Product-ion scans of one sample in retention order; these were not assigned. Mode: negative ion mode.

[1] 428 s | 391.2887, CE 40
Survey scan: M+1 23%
LARGE, 10-100%: 59.013
SMALL, 0-10%: 301.789, 331.268

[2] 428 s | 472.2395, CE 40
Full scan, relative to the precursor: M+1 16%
LARGE, 10-100%: 61.987, 301.785
SMALL, 0-10%: 53.920, 121.959, 132.065, 144.130, 147.130, 235.047, 339.024, 463.166

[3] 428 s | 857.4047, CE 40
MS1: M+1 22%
LARGE, 10-100%: 61.987
SMALL, 0-10%: 74.292, 107.211, 163.764, 248.328, 285.959, 301.805

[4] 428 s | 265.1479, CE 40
LARGE, 10-100%: 96.959, 265.148
SMALL, 0-10%: 67.369, 77.195, 82.791, 206.622

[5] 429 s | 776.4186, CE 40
LARGE, 10-100%: 59.013, 70.989, 191.050, 249.275, 301.773, 394.762
SMALL, 0-10%: 64.906

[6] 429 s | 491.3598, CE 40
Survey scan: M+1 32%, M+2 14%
LARGE, 10-100%: 71.026, 219.993, 301.786, 332.960, 423.427

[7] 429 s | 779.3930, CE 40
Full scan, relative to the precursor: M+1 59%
LARGE, 10-100%: 61.987
SMALL, 0-10%: 98.955, 326.769, 417.798, 610.380

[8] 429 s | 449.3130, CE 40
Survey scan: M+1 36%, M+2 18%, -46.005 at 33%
LARGE, 10-100%: 111.047, 138.001, 301.806

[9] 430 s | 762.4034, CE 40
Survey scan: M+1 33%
LARGE, 10-100%: 56.316, 65.918, 68.656, 75.642, 146.900, 286.622, 301.787

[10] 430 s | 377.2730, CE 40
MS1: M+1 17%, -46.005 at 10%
LARGE, 10-100%: 52.986, 56.658, 57.363, 209.985, 301.788

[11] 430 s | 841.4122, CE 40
LARGE, 10-100%: 61.987, 73.926, 220.240, 301.787

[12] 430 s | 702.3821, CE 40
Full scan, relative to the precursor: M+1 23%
LARGE, 10-100%: 61.987, 105.996, 301.795, 327.166, 330.702, 395.389, 508.441

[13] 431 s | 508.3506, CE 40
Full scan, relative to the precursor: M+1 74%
LARGE, 10-100%: 61.987, 198.819, 206.008, 221.242, 260.766, 301.799

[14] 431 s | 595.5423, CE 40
LARGE, 10-100%: 59.013, 166.804, 192.857, 215.206, 256.297, 259.005, 301.784, 440.697, 487.197

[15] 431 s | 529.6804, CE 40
LARGE, 10-100%: 267.269, 270.232

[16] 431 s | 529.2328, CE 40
LARGE, 10-100%: 104.979, 139.897, 179.845, 267.270, 301.773, 301.814, 415.274, 453.695, 468.891

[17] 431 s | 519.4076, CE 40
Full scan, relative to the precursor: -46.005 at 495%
LARGE, 10-100%: 62.064, 111.017, 171.015, 195.823, 301.794, 374.308, 454.703

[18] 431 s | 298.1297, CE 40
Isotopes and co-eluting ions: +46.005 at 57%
LARGE, 10-100%: 60.974, 166.032, 184.042
SMALL, 0-10%: 102.103, 184.905, 248.142

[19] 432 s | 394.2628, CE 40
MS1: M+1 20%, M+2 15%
LARGE, 10-100%: 61.987, 130.085, 269.026, 301.799

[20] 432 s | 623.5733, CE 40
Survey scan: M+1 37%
LARGE, 10-100%: 59.013, 116.065, 297.288, 301.790, 449.944, 451.905, 563.550

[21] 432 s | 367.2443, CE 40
LARGE, 10-100%: 57.078, 95.997, 238.269, 301.791

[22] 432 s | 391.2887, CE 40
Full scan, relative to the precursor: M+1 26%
LARGE, 10-100%: 59.013
SMALL, 0-10%: 331.267

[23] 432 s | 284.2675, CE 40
LARGE, 10-100%: 284.268
SMALL, 0-10%: 77.872, 78.055, 89.093, 112.084, 141.996

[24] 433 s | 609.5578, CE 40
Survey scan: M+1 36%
LARGE, 10-100%: 249.887, 280.688, 301.797, 331.740

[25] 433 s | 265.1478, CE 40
LARGE, 10-100%: 96.959, 265.148
SMALL, 0-10%: 50.206, 56.340, 75.133, 95.513, 105.702, 231.946

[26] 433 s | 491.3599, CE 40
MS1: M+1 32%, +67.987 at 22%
LARGE, 10-100%: 113.880, 155.042, 206.963, 301.798, 356.655, 423.424

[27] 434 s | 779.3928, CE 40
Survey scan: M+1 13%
LARGE, 10-100%: 61.987, 70.892, 147.821, 155.953, 187.008, 301.792, 763.780

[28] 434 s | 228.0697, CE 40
LARGE, 10-100%: 85.021, 92.050, 108.021, 141.000, 156.012, 228.070
SMALL, 0-10%: 69.984

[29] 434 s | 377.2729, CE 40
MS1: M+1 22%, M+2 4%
LARGE, 10-100%: 68.346, 68.720, 78.402, 133.389, 184.001, 237.410, 290.031, 301.801

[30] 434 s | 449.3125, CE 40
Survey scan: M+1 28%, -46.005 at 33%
LARGE, 10-100%: 76.941, 118.967, 137.853, 235.797, 408.167

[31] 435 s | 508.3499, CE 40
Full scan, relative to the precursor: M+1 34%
LARGE, 10-100%: 61.987, 194.160, 301.785, 383.371

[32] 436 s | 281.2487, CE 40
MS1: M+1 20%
LARGE, 10-100%: 281.249
SMALL, 0-10%: 70.310

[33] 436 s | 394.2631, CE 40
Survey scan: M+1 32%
LARGE, 10-100%: 59.013, 61.987, 66.892, 75.098, 105.018, 109.082, 122.006, 196.050, 202.013, 301.790

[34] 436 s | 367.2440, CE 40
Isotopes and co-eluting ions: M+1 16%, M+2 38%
LARGE, 10-100%: 56.977, 61.988, 90.085, 301.779

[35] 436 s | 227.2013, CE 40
LARGE, 10-100%: 227.201
SMALL, 0-10%: 64.244, 67.273

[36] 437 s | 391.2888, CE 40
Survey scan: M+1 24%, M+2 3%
LARGE, 10-100%: 59.013
SMALL, 0-10%: 331.266

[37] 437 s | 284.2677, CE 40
LARGE, 10-100%: 284.268
SMALL, 0-10%: 57.696, 61.987, 77.649, 84.760, 93.545, 97.677, 101.312, 146.682, 184.529, 245.293

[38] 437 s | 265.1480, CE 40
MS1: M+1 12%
LARGE, 10-100%: 96.959, 265.148
SMALL, 0-10%: 55.082, 108.099, 144.093

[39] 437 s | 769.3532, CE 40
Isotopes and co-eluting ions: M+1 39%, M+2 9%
LARGE, 10-100%: 61.987
SMALL, 0-10%: 206.873, 210.078, 277.708, 301.795

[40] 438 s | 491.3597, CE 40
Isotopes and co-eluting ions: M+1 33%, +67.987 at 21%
LARGE, 10-100%: 149.980, 215.915, 264.144, 301.783, 476.436, 477.442

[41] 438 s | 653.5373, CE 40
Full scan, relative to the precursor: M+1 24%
LARGE, 10-100%: 59.013, 166.138, 301.783, 368.888, 466.103, 466.966

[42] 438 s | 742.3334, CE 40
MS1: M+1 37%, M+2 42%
LARGE, 10-100%: 51.994, 120.129, 201.126, 428.098, 515.032

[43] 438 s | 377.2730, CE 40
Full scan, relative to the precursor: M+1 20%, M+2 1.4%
LARGE, 10-100%: 98.956, 169.657, 178.333, 195.236, 249.690, 301.777

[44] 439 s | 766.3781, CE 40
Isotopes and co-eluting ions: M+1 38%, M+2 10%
LARGE, 10-100%: 59.013, 301.774
SMALL, 0-10%: 57.973, 91.066, 153.929, 301.810, 553.337, 596.054

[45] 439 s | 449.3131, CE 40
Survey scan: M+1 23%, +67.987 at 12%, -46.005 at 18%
LARGE, 10-100%: 68.012, 243.164, 247.835, 284.847, 301.785

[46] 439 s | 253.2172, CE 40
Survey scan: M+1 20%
LARGE, 10-100%: 253.217
SMALL, 0-10%: 115.043

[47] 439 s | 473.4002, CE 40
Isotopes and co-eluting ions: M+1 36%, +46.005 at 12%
LARGE, 10-100%: 61.987, 473.401
SMALL, 0-10%: 248.197, 301.778, 312.761

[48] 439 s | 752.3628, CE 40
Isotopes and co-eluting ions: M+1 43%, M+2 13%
LARGE, 10-100%: 61.987, 63.163, 127.571, 134.730, 215.633, 272.649, 301.778, 340.470

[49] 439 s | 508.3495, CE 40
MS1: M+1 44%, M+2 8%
LARGE, 10-100%: 61.987, 76.984, 144.878, 284.931

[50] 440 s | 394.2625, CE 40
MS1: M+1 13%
LARGE, 10-100%: 59.013, 61.987, 78.938, 87.968, 166.905, 301.777, 340.942

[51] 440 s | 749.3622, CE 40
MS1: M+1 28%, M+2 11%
LARGE, 10-100%: 61.987, 153.059, 228.916, 239.870, 301.791, 313.070

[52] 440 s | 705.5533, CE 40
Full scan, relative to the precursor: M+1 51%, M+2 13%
LARGE, 10-100%: 59.013, 627.520, 645.532
SMALL, 0-10%: 51.894, 61.987, 156.934, 243.962, 301.792, 506.051, 642.422

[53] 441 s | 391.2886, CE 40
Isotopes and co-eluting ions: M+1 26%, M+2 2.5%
LARGE, 10-100%: 59.013

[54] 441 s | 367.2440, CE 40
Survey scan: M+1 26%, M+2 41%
LARGE, 10-100%: 59.075, 301.780, 301.820

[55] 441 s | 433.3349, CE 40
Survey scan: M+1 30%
LARGE, 10-100%: 59.012, 179.190, 232.014, 279.271, 301.790, 398.177

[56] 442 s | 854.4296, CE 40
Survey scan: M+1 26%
LARGE, 10-100%: 77.477, 106.928, 110.817, 177.777, 298.631, 301.803, 513.988

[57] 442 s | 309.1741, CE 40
LARGE, 10-100%: 96.959, 309.174
SMALL, 0-10%: 53.909, 62.964, 69.004, 79.956, 122.974, 144.021, 301.801

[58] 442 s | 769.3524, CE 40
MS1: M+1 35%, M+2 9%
LARGE, 10-100%: 61.987
SMALL, 0-10%: 301.788

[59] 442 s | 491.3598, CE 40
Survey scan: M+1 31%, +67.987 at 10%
LARGE, 10-100%: 66.061, 177.038, 301.790, 334.230

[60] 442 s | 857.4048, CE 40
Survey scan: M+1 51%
LARGE, 10-100%: 61.987
SMALL, 0-10%: 77.083, 200.003, 301.796, 673.140

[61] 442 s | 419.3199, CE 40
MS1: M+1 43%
LARGE, 10-100%: 59.013, 69.906, 124.049, 301.783, 369.947

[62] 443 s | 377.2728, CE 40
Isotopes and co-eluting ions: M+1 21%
LARGE, 10-100%: 77.633, 83.568, 91.132, 129.355, 162.585, 217.609, 253.591, 298.929, 301.772, 301.814

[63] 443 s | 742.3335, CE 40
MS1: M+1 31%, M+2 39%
LARGE, 10-100%: 58.029, 98.084, 116.028, 132.906, 301.792, 491.223

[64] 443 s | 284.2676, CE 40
LARGE, 10-100%: 284.268
SMALL, 0-10%: 54.302, 55.637, 62.984, 88.664, 158.655, 164.784

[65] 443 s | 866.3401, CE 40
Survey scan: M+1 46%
LARGE, 10-100%: 74.030, 79.061, 79.987, 115.920, 301.793, 348.167, 535.265, 569.357

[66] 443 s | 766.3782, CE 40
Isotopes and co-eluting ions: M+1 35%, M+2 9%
LARGE, 10-100%: 59.013
SMALL, 0-10%: 301.786

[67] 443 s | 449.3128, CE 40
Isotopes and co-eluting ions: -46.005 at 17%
LARGE, 10-100%: 69.356, 106.472, 131.634, 301.788, 313.200

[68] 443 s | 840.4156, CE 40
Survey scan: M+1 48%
LARGE, 10-100%: 59.353, 71.648, 75.197, 125.566, 144.208, 262.123, 270.310, 301.798, 308.467

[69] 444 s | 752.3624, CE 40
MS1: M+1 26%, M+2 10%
LARGE, 10-100%: 115.924, 301.768, 301.803, 408.236, 466.144

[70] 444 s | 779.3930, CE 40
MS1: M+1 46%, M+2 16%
LARGE, 10-100%: 61.987
SMALL, 0-10%: 89.055, 102.911, 301.773, 301.807, 303.799, 317.868

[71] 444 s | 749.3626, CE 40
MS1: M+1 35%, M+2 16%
LARGE, 10-100%: 66.913, 74.876, 123.003, 207.079, 301.777, 301.816, 479.079

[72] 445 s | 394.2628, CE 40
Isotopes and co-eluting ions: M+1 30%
LARGE, 10-100%: 61.987, 134.949, 230.236, 250.731, 301.802

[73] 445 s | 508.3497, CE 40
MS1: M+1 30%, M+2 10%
LARGE, 10-100%: 56.066, 56.218, 61.987, 105.752, 120.377, 120.443, 152.686, 173.253, 215.539, 301.780

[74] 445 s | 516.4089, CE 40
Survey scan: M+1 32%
LARGE, 10-100%: 76.107, 86.021, 178.134, 262.968, 266.109, 301.804, 395.389

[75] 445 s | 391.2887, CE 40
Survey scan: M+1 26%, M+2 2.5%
LARGE, 10-100%: 59.013
SMALL, 0-10%: 301.787

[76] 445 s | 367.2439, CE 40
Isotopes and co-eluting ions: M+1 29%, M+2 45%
LARGE, 10-100%: 59.013, 104.860, 303.953, 355.430

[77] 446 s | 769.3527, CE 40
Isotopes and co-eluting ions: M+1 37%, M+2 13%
LARGE, 10-100%: 61.987
SMALL, 0-10%: 104.042, 106.938, 198.964, 256.195, 269.286, 301.792, 388.152

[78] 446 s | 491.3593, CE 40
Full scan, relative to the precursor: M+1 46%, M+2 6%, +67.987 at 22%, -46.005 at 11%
LARGE, 10-100%: 50.942, 56.137, 63.522, 77.635, 86.681, 101.886, 143.564, 191.311, 268.044

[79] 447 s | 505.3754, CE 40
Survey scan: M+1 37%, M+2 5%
LARGE, 10-100%: 59.013, 301.799
SMALL, 0-10%: 239.163, 297.807, 387.863, 445.356

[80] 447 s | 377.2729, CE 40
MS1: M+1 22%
LARGE, 10-100%: 50.533, 74.166, 82.123, 156.336, 162.288, 285.148, 301.794

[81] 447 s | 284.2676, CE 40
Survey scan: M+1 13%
LARGE, 10-100%: 284.268
SMALL, 0-10%: 94.934, 149.848, 171.883

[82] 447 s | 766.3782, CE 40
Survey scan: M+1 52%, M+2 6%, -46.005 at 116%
LARGE, 10-100%: 59.012, 301.795, 303.058, 571.842, 572.353
SMALL, 0-10%: 84.015

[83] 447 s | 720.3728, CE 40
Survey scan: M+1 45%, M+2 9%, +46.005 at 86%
LARGE, 10-100%: 395.389, 720.372
SMALL, 0-10%: 92.870, 257.302, 301.792

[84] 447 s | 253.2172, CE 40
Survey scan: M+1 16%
LARGE, 10-100%: 253.217
SMALL, 0-10%: 57.048

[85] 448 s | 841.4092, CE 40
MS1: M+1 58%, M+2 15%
LARGE, 10-100%: 61.987, 301.791
SMALL, 0-10%: 58.908, 147.939, 158.037, 303.043, 355.974, 701.685, 716.638

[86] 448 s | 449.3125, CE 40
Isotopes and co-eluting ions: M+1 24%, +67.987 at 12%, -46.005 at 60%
LARGE, 10-100%: 139.129, 146.124, 165.818, 179.055, 219.027, 317.955

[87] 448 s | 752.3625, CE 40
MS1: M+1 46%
LARGE, 10-100%: 81.146, 89.319, 145.104, 301.787, 702.401

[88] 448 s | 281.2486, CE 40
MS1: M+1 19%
LARGE, 10-100%: 281.248
SMALL, 0-10%: 70.310

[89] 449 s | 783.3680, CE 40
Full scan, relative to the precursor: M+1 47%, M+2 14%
LARGE, 10-100%: 61.987, 97.018, 275.062, 395.388, 395.959, 408.073, 541.787, 545.772

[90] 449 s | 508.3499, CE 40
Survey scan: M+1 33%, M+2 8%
LARGE, 10-100%: 53.197, 61.987, 118.169, 301.791, 391.826, 435.586

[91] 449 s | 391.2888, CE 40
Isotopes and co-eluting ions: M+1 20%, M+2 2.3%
LARGE, 10-100%: 59.013
SMALL, 0-10%: 301.802

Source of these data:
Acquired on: Thermo Q Exactive HF hybrid Orbitrap
Run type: blank
Title: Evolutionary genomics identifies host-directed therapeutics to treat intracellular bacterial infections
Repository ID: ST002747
